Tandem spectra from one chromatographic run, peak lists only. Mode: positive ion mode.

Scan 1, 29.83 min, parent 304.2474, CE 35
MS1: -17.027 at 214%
#m/z;Int.
159.0583;10
163.2104;4
191.8744;3
218.8191;6
228.2416;5
229.1427;3
233.2740;2
262.9976;54
263.8618;16
269.1571;8
276.8502;5
277.9419;4
286.0299;60
286.9934;100

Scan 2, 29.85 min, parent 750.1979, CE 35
#m/z;Int.
285.0358;13
575.8525;45
711.2045;73
730.5395;100

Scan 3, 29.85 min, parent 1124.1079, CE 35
#m/z;Int.
991.4524;100
1046.1779;45
1100.5610;44
1117.8395;47

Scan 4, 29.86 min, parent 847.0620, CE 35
#m/z;Int.
315.8225;100
792.9327;89

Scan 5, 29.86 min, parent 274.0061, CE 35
#m/z;Int.
137.0975;93
185.9699;15
203.0701;55
204.0501;17
214.2159;5
215.1271;84
215.9770;7
228.1165;19
232.8917;100
246.1428;44
251.1869;8
253.2585;35

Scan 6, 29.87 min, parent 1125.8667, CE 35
#m/z;Int.
691.9897;100
769.3998;54
993.1836;18

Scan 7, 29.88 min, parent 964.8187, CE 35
#m/z;Int.
311.2604;9
836.6046;4
950.9948;100

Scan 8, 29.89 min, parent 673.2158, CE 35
#m/z;Int.
252.2513;28
491.2874;22
527.9020;61
599.8558;100
606.5014;11
636.5538;60
654.5615;82
655.2095;17
664.6300;77

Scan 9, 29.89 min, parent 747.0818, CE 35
#m/z;Int.
537.1154;40
676.6339;19
685.4286;28
705.4064;100
710.7304;13

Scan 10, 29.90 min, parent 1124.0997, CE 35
#m/z;Int.
339.3527;40
877.9641;83
1061.9957;53
1085.5540;100

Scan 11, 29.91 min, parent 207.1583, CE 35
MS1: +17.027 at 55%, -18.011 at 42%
#m/z;Int.
88.9156;10
106.8978;6
133.0012;58
145.0208;31
151.0871;100
160.9172;12
184.0575;3
189.0937;15
190.0569;3

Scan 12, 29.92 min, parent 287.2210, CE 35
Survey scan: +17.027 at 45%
#m/z;Int.
111.0154;6
123.0165;7
159.1110;7
165.0826;5
187.0093;7
199.0291;7
204.7657;9
221.2348;3
225.0938;10
241.0355;16
242.2189;3
251.3009;2
254.8734;3
259.0641;19
269.2339;100
270.2891;4

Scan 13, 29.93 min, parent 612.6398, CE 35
#m/z;Int.
247.1530;32
498.3436;38
516.5897;27
556.9368;38
571.2308;10
574.7917;31
576.0762;16
577.1298;40
585.8586;45
593.9280;100

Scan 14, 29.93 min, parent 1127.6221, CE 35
#m/z;Int.
905.7356;100
1030.8734;17

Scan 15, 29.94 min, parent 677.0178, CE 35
#m/z;Int.
286.8350;40
457.7880;84
620.4869;77
631.0588;100

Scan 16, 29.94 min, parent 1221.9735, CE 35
#m/z;Int.
535.0439;5
654.0442;8
654.7084;6
746.1463;2
766.2467;4
767.1277;8
778.1609;8
856.1379;5
877.9630;16
890.1241;12
890.9696;4
959.2062;5
978.2002;14
979.2255;10
990.0380;39
990.9941;12
1090.1169;100
1090.9236;14
1134.7593;4
1184.9606;4

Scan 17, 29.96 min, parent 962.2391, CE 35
#m/z;Int.
383.8732;52
926.0535;100
940.6377;31
944.2892;47
954.0906;14

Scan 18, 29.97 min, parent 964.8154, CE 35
#m/z;Int.
532.3723;38
867.0126;100
891.6301;44
918.3646;60
923.2217;66

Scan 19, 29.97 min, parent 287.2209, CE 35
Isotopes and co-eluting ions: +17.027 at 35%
#m/z;Int.
162.9028;4
177.1267;6
184.0050;3
199.0101;44
222.9418;6
225.7849;3
227.0495;2
229.1024;4
246.0619;27
249.0501;6
264.0101;5
269.1175;100

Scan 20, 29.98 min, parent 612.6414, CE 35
#m/z;Int.
357.2598;92
427.2349;34
544.4618;36
553.1057;41
565.7291;50
566.5820;10
568.8471;83
571.0999;49
571.7931;25
585.0372;15
590.4116;34
593.3252;53
595.5076;100

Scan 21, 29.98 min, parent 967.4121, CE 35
#m/z;Int.
526.7122;24
914.4764;100
950.0843;54

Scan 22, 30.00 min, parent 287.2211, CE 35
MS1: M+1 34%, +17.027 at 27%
#m/z;Int.
122.9324;7
133.0358;4
148.8236;27
175.1255;30
187.0543;10
199.1435;64
201.1561;8
223.2010;3
224.0379;20
224.9745;21
229.1979;10
230.0754;11
239.1262;12
244.9916;42
246.0605;18
257.7797;16
269.1253;100

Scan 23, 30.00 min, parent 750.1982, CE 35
#m/z;Int.
484.1110;29
703.2750;34
704.8645;45
722.9689;14
727.7225;100

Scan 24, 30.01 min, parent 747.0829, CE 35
#m/z;Int.
387.8671;100
464.7068;34
554.9907;32
694.4568;30
712.1266;54
718.8397;50
738.1387;28

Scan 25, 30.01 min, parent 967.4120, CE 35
#m/z;Int.
270.0124;39
860.4683;100

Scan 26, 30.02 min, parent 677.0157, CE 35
#m/z;Int.
481.4236;29
483.9581;18
514.6727;81
579.4932;100
632.3964;72

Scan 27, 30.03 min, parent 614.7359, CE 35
#m/z;Int.
170.1979;41
412.4999;7
475.2108;8
517.1575;33
553.3201;34
591.1400;5
597.0775;100

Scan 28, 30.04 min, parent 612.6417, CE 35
#m/z;Int.
286.8865;37
356.9518;21
372.9536;23
522.0569;18
535.0142;59
567.0013;18
567.6392;19
571.1918;42
575.8956;39
577.6221;35
584.6403;18
585.3506;12
589.5456;90
590.9086;57
595.2382;98
596.6165;13
599.0285;6
603.2647;100

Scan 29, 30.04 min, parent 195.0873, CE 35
#m/z;Int.
88.8965;2
107.0537;2
133.0545;6
138.0134;100
153.9274;4
177.1563;11

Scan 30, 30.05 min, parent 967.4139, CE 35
#m/z;Int.
449.5177;100
631.2090;39
893.8067;70

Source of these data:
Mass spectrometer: LTQ-FT (Thermo Fisher Scientific)
This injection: blank injection
Dataset: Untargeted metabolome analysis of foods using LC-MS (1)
